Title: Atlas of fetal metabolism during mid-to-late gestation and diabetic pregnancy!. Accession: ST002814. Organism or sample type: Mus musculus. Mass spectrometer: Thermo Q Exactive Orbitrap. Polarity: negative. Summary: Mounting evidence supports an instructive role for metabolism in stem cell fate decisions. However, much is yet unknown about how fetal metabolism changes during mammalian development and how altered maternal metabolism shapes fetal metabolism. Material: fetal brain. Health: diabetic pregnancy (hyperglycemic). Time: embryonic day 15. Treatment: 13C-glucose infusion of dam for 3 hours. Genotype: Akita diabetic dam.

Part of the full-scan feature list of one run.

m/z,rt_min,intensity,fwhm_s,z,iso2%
185.011,6.78,1.4e5,19,-,-
178.005,6.78,1.4e5,13,-,-
381.030,6.78,1.3e5,29,-,-
370.139,6.78,1.3e5,19,-,-
192.050,6.78,1.2e5,19,-,-
294.993,6.78,1.2e5,43,-,-
373.098,6.78,1.1e5,19,-,-
286.911,6.78,1.0e5,25,-,-
244.022,6.78,8.8e4,25,-,-
184.081,6.78,8.5e4,25,-,-
131.045,6.78,8.0e4,22,-,-
321.048,6.78,7.7e4,19,-,-
300.001,6.78,6.5e4,13,-,-
222.064,6.78,6.3e4,13,-,-
399.130,6.78,6.3e4,16,-,-
209.933,6.78,6.2e4,25,-,-
244.067,6.78,5.7e4,13,-,-
245.006,6.78,5.5e4,32,-,-
311.108,6.78,5.5e4,16,-,-
132.065,6.78,5.3e4,19,-,-
368.124,6.78,5.3e4,25,-,-
118.044,6.78,5.3e4,16,-,-
418.111,6.78,5.2e4,16,-,-
249.056,6.78,5.0e4,13,-,-
216.050,6.78,4.7e4,19,-,-
382.995,6.78,4.2e4,16,-,-
263.088,6.78,4.2e4,13,-,-
186.087,6.78,4.0e4,19,-,-
284.048,6.78,3.7e4,16,-,-
214.048,6.78,3.6e4,13,-,-
171.076,6.78,3.3e4,22,-,-
191.028,6.78,3.2e4,25,-,-
288.992,6.78,3.2e4,22,-,-
96.983,6.78,2.9e4,25,-,-
173.044,6.78,2.8e4,100,-,-
377.129,6.83,2.6e5,13,1,-
391.108,6.83,2.4e5,16,-,-
292.016,6.83,2.2e5,16,-,-
195.020,6.83,2.0e5,22,-,-
74.023,6.83,1.9e5,19,-,-
72.008,6.83,1.9e5,19,-,-
377.001,6.83,1.8e5,16,-,-
391.135,6.83,1.7e5,16,-,-
195.040,6.83,1.7e5,19,-,-
195.120,6.83,1.6e5,19,-,-
395.011,6.83,1.3e5,13,-,-
306.149,6.83,1.3e5,16,-,-
328.124,6.83,1.3e5,13,1,-
193.012,6.83,1.2e5,13,-,-
256.049,6.83,1.1e5,28,-,-
158.042,6.83,9.4e4,16,-,-
247.049,6.83,9.0e4,16,-,-
270.028,6.83,8.9e4,25,-,-
209.066,6.83,8.7e4,16,-,-
321.096,6.83,8.5e4,35,-,-
274.177,6.83,8.1e4,16,-,-
369.015,6.83,8.0e4,13,-,-
405.087,6.83,7.3e4,16,-,-
119.047,6.83,6.4e4,16,-,-
341.072,6.83,6.0e4,25,-,-
195.038,6.83,6.0e4,16,-,-
195.014,6.83,5.9e4,16,-,-
198.060,6.83,5.6e4,13,-,-
318.012,6.83,4.9e4,13,-,-
319.003,6.83,4.8e4,22,-,-
182.021,6.83,4.8e4,13,-,-
344.109,6.83,4.7e4,16,-,-
388.124,6.83,4.6e4,19,-,-
229.082,6.83,4.4e4,22,-,-
339.073,6.83,4.3e4,13,-,-
245.094,6.83,4.3e4,13,-,-
195.009,6.83,3.6e4,13,-,-
179.018,6.83,3.2e4,22,-,-
115.002,6.88,2.6e5,41,-,-
309.093,6.88,1.5e5,16,-,-
401.056,6.88,1.5e5,28,-,-
118.085,6.88,1.5e5,19,-,-
118.063,6.88,1.5e5,22,-,-
431.103,6.88,1.5e5,16,-,-
429.139,6.88,1.1e5,13,-,-
381.071,6.88,9.9e4,25,-,-
177.039,6.88,9.4e4,19,-,-
433.112,6.88,9.2e4,13,-,-
270.128,6.88,9.1e4,16,-,-
148.032,6.88,8.7e4,67,-,-
405.124,6.88,8.6e4,13,-,-
449.113,6.88,7.6e4,13,-,-
398.098,6.88,7.4e4,16,-,-
332.044,6.88,7.1e4,25,-,-
201.070,6.88,6.0e4,19,-,-
413.110,6.88,5.8e4,13,-,-
386.093,6.88,5.5e4,13,-,-
134.044,6.88,5.4e4,13,-,-
395.062,6.88,5.2e4,19,-,-
442.121,6.88,4.8e4,25,-,-
144.065,6.88,4.7e4,19,-,-
130.013,6.88,4.5e4,72,-,-
118.067,6.88,3.8e4,16,-,-
282.051,6.94,2.5e5,13,-,-
443.120,6.94,1.8e5,19,-,-
521.032,6.94,1.8e5,21,-,-
221.052,6.94,1.7e5,41,-,-
304.134,6.94,1.4e5,13,-,-
149.044,6.94,1.3e5,36,-,-
195.058,6.94,9.6e4,16,-,-
118.055,6.94,9.1e4,16,-,-
375.114,6.94,8.1e4,22,-,-
396.017,6.94,6.6e4,30,-,-
190.031,6.94,6.3e4,19,-,-
366.120,6.94,5.7e4,16,-,-
369.066,6.94,5.7e4,19,-,-
302.072,6.94,5.7e4,13,-,-
223.049,6.94,5.3e4,38,-,-
221.066,6.94,3.8e4,13,-,-
187.060,6.94,2.3e4,22,-,-
383.099,6.99,2.2e5,22,1,-
334.080,6.99,1.6e5,13,-,-
314.018,6.99,1.3e5,21,-,-
231.098,6.99,1.1e5,34,-,-
389.121,6.99,1.1e5,18,-,-
282.064,6.99,8.4e4,24,-,-
382.102,6.99,5.0e4,19,-,-
320.065,7.04,1.8e5,27,-,-
427.125,7.04,1.1e5,18,-,-
407.079,7.04,4.8e4,12,-,-
182.929,7.04,3.7e4,75,-,-
168.042,7.09,1.1e5,30,-,-
207.989,7.09,1.0e5,27,-,-
254.033,7.09,8.2e4,39,-,-
460.109,7.09,6.5e4,18,-,-
197.974,7.09,5.4e4,18,-,-
999.107,7.14,1.7e5,12,-,-
756.153,7.14,1.7e5,9,-,-
294.028,7.14,1.6e5,21,-,-
367.104,7.14,1.6e5,15,-,-
76.969,7.14,1.3e5,1218,-,-
81.951,7.14,1.2e5,21,-,-
299.100,7.14,1.0e5,24,-,-
248.968,7.14,9.5e4,18,-,-
881.165,7.14,7.8e4,9,-,-
880.148,7.19,2.1e5,12,-,-
167.996,7.19,1.7e5,24,-,-
106.979,7.19,1.4e5,27,-,-
226.048,7.19,1.4e5,21,-,-
149.985,7.19,1.4e5,21,-,-
334.044,7.19,1.3e5,24,-,-
376.031,7.19,1.2e5,12,-,-
182.955,7.19,9.6e4,206,-,-
171.065,7.19,8.5e4,21,-,-
373.124,7.19,8.0e4,15,-,-
128.006,7.19,7.4e4,21,-,-
272.999,7.19,7.1e4,27,-,-
152.994,7.19,6.9e4,21,-,-
88.017,7.24,2.6e5,12,-,-
315.049,7.24,2.3e5,27,-,-
632.115,7.24,1.9e5,12,-,-
423.094,7.24,1.6e5,15,-,-
596.083,7.24,1.2e5,12,-,-
249.074,7.24,1.1e5,18,-,-
253.013,7.24,9.6e4,15,-,-
366.084,7.24,7.9e4,39,-,-
145.049,7.24,7.7e4,33,-,-
242.079,7.24,6.7e4,21,-,-
299.031,7.29,2.6e5,21,-,-
130.022,7.29,2.6e5,24,-,-
369.093,7.29,2.5e5,27,-,-
278.033,7.29,2.2e5,38,-,-
88.041,7.29,1.9e5,18,-,-
761.188,7.29,1.6e5,15,-,-
550.067,7.29,1.2e5,12,-,-
278.998,7.29,1.2e5,33,-,-
236.004,7.29,1.2e5,30,-,-
96.976,7.29,1.1e5,284,-,-
133.051,7.29,1.1e5,238,-,-
88.027,7.29,1.1e5,18,-,-
886.203,7.29,1.0e5,15,-,-
300.178,7.29,7.1e4,15,-,-
93.971,7.29,6.8e4,15,-,-
102.018,7.34,2.4e5,30,-,-
131.058,7.34,2.4e5,21,-,-
175.011,7.34,2.3e5,21,-,-
185.075,7.34,2.2e5,35,-,-
277.058,7.34,2.1e5,21,-,-
145.066,7.34,1.7e5,18,-,-
432.127,7.34,1.7e5,24,-,-
425.053,7.34,1.7e5,18,-,-
402.163,7.34,1.7e5,18,-,-
249.061,7.34,1.4e5,27,-,-
131.033,7.34,1.3e5,48,-,-
556.121,7.34,1.3e5,15,-,-
353.095,7.34,1.2e5,18,-,-
182.988,7.34,1.2e5,24,-,-
413.155,7.34,9.0e4,30,-,-
382.062,7.34,8.2e4,39,-,-
477.124,7.34,7.8e4,12,-,-
89.036,7.34,6.2e4,24,-,-
111.019,7.34,4.9e4,21,-,-
727.152,7.34,4.8e4,18,-,-
94.990,7.34,3.9e4,33,-,-
88.017,7.39,2.5e5,15,-,-
392.200,7.39,2.3e5,12,-,-
337.088,7.39,2.2e5,24,-,-
88.049,7.39,2.1e5,18,-,-
130.056,7.39,1.9e5,15,-,-
562.177,7.39,1.9e5,15,-,-
152.043,7.39,1.8e5,27,-,-
407.199,7.39,1.7e5,15,-,-
238.020,7.39,1.6e5,27,-,-
313.134,7.39,1.6e5,27,-,-
319.077,7.39,1.5e5,18,-,-
118.040,7.39,1.2e5,39,-,-
321.104,7.39,1.1e5,15,-,-
292.058,7.39,1.1e5,27,-,-
88.050,7.39,1.0e5,18,-,-
241.011,7.39,1.0e5,27,-,-
350.982,7.39,1.0e5,12,-,-
130.080,7.39,1.0e5,15,-,-
304.078,7.39,9.8e4,18,-,-
322.088,7.39,9.4e4,18,-,-
116.034,7.39,9.3e4,24,-,-
341.149,7.39,9.0e4,18,-,-
145.084,7.39,9.0e4,18,-,-
767.243,7.39,8.4e4,15,-,-
145.036,7.39,8.2e4,21,-,-
350.885,7.39,7.6e4,15,-,-
311.061,7.39,7.5e4,24,-,-
202.071,7.39,7.2e4,24,-,-
95.012,7.39,4.7e4,15,-,-
109.039,7.39,4.5e4,18,-,-
146.058,7.44,2.4e5,24,-,-
325.124,7.44,2.4e5,21,1,22
175.008,7.44,2.0e5,24,-,-
522.086,7.44,1.8e5,18,-,-
130.066,7.44,1.7e5,15,-,-
270.065,7.44,1.5e5,27,-,-
143.034,7.44,1.4e5,35,-,-
73.568,7.44,1.2e5,21,-,-
83.012,7.44,1.1e5,36,-,-
125.034,7.44,1.0e5,21,-,-
105.036,7.44,1.0e5,41,-,-
149.074,7.44,9.9e4,21,-,-
808.169,7.44,9.5e4,18,-,-
123.047,7.44,7.7e4,24,-,-
838.131,7.44,5.8e4,15,-,-
349.065,7.44,5.2e4,15,-,-
73.567,7.44,5.1e4,24,-,-
195.021,7.44,4.6e4,15,-,-
85.999,7.44,4.4e4,12,-,-
378.071,7.49,1.9e5,30,-,-
376.100,7.49,1.7e5,21,1,-
175.038,7.49,1.6e5,30,-,-
167.042,7.49,1.5e5,24,-,-
114.018,7.49,1.4e5,24,-,-
121.039,7.49,1.3e5,30,-,-
167.064,7.49,9.4e4,30,-,-
351.130,7.49,7.9e4,15,-,-
201.020,7.49,7.9e4,24,-,-
331.144,7.49,7.6e4,18,-,-
176.053,7.49,6.2e4,18,-,-
102.026,7.49,5.9e4,65,-,-
145.043,7.53,2.0e5,15,-,-
375.036,7.53,1.8e5,38,-,-
88.061,7.53,1.8e5,32,-,-
188.103,7.53,1.6e5,21,-,-
145.049,7.53,1.1e5,32,-,-
321.130,7.53,1.0e5,21,-,-
196.028,7.53,8.8e4,24,-,-
236.077,7.53,7.3e4,27,-,-
266.087,7.53,6.5e4,32,-,-
195.122,7.53,5.4e4,21,-,-
185.026,7.53,5.3e4,54,-,-
173.992,7.53,4.5e4,45,-,-
131.084,7.53,4.5e4,12,-,-
95.004,7.53,3.8e4,24,-,-
471.103,7.58,2.3e5,15,-,-
401.056,7.58,1.6e5,33,-,-
253.001,7.58,1.4e5,33,-,-
365.134,7.58,1.3e5,21,-,-
393.047,7.58,1.2e5,21,-,-
221.076,7.58,1.1e5,21,-,-
417.094,7.58,9.5e4,15,-,-
382.549,7.58,7.4e4,12,-,-
163.060,7.58,6.6e4,24,-,-
194.977,7.58,4.8e4,18,-,-
339.083,7.58,4.4e4,15,-,-
468.111,7.63,1.5e5,15,-,-
150.057,7.63,1.3e5,12,-,-
394.098,7.63,1.1e5,21,-,-
482.107,7.63,7.8e4,18,-,-
265.019,7.63,6.0e4,21,-,-
130.999,7.63,5.6e4,24,-,-
182.898,7.68,1.5e5,68,-,-
593.142,7.68,1.4e5,15,-,-
285.931,7.68,1.3e5,26,-,-
305.933,7.68,9.8e4,21,-,-
271.060,7.68,5.9e4,15,-,-
173.954,7.68,5.8e4,24,-,-
295.093,7.68,5.7e4,18,-,-
184.893,7.68,5.6e4,82,-,-
380.082,7.68,5.5e4,15,-,-
268.012,7.68,5.2e4,18,-,-
328.058,7.68,5.1e4,12,-,-
306.214,7.68,5.0e4,21,-,-
299.023,7.68,4.2e4,15,-,-
293.070,7.68,3.8e4,26,-,-
173.044,7.68,3.2e4,15,-,-
104.061,7.73,2.5e5,12,-,-
307.114,7.73,2.4e5,26,-,-
313.127,7.73,2.1e5,18,-,-
264.108,7.73,2.0e5,21,-,-
328.127,7.73,1.8e5,18,-,-
444.171,7.73,1.6e5,18,-,-
281.044,7.73,1.3e5,18,-,-
263.009,7.73,1.2e5,21,-,-
182.991,7.73,1.0e5,75,-,-
521.130,7.73,9.3e4,12,-,-
326.108,7.73,7.9e4,15,-,-
353.072,7.73,6.9e4,21,-,-
290.062,7.73,6.8e4,24,-,-
131.000,7.73,6.6e4,14,-,-
573.125,7.73,6.4e4,15,-,-
358.090,7.73,6.3e4,12,-,-
272.088,7.73,5.6e4,21,-,-
308.042,7.73,5.1e4,15,-,-
302.099,7.73,4.8e4,50,-,-
171.065,7.73,4.0e4,21,-,-
71.515,7.73,3.9e4,12,-,-
276.110,7.73,3.5e4,14,-,-
489.141,7.78,2.5e5,14,-,-
95.960,7.78,2.1e5,12,-,-
96.978,7.78,1.5e5,14,-,-
286.186,7.78,1.1e5,26,-,-
214.082,7.78,8.9e4,18,-,-
148.045,7.78,8.6e4,12,-,-
214.130,7.78,8.5e4,24,-,-
146.031,7.78,6.5e4,21,-,-
99.044,7.78,5.8e4,17,-,-
144.065,7.78,5.4e4,24,-,-
472.135,7.78,5.2e4,12,-,-
170.045,7.78,5.0e4,15,-,-
102.065,7.78,4.8e4,27,-,-
429.103,7.78,4.0e4,15,-,-
475.145,7.83,1.7e5,18,-,-
361.101,7.83,1.5e5,18,-,-
293.098,7.83,1.3e5,21,-,-
152.001,7.83,1.1e5,21,-,-
204.050,7.83,9.3e4,21,-,-
278.051,7.83,9.1e4,27,-,-
286.008,7.83,9.0e4,26,-,-
169.030,7.83,6.9e4,30,-,-
294.101,7.83,6.4e4,18,-,-
149.048,7.83,6.2e4,15,-,-
165.057,7.83,4.5e4,17,-,-
308.062,7.83,4.4e4,30,-,-
182.083,7.83,3.1e4,21,-,-
148.026,7.83,2.6e4,15,-,-
548.189,7.88,1.9e5,18,-,-
244.045,7.88,1.9e5,21,-,-
244.048,7.88,1.7e5,18,-,-
476.163,7.88,1.5e5,18,-,-
247.093,7.88,1.2e5,21,-,-
182.936,7.88,1.2e5,48,-,-
544.166,7.88,1.0e5,15,-,-
180.951,7.88,1.0e5,24,-,-
242.079,7.88,9.8e4,18,-,-
258.038,7.88,8.4e4,15,-,-
182.031,7.88,7.4e4,18,-,-
315.080,7.88,6.9e4,24,-,-
105.065,7.88,6.8e4,18,-,-
287.100,7.88,6.6e4,15,-,-
349.119,7.88,6.6e4,21,-,-
295.105,7.88,6.1e4,12,-,-
181.992,7.88,6.1e4,24,-,-
423.029,7.88,5.3e4,21,-,-
266.041,7.88,5.0e4,27,-,-
652.190,7.88,4.7e4,15,-,-
357.133,7.88,4.7e4,27,-,-
228.063,7.92,2.5e5,21,-,-
98.972,7.92,1.8e5,21,-,-
294.050,7.92,1.6e5,18,-,-
659.229,7.92,1.6e5,15,1,53
148.098,7.92,1.4e5,24,-,-
154.026,7.92,1.4e5,24,-,-
226.048,7.92,1.4e5,21,-,-
245.056,7.92,1.3e5,18,-,-
146.053,7.92,1.2e5,15,-,-
148.072,7.92,1.1e5,15,-,-
695.242,7.92,1.0e5,15,-,-
351.093,7.92,1.0e5,24,-,-
512.176,7.92,9.8e4,15,-,-
477.167,7.92,8.0e4,21,-,-
250.092,7.92,7.4e4,24,-,-
146.058,7.92,7.0e4,12,-,-
170.033,7.92,6.8e4,27,-,-
167.034,7.92,6.7e4,24,-,-
478.170,7.92,6.6e4,15,-,-
842.294,7.92,6.1e4,15,-,-
80.964,7.92,6.1e4,46,-,-
243.074,7.92,5.0e4,15,-,-
209.069,7.92,4.8e4,18,-,-
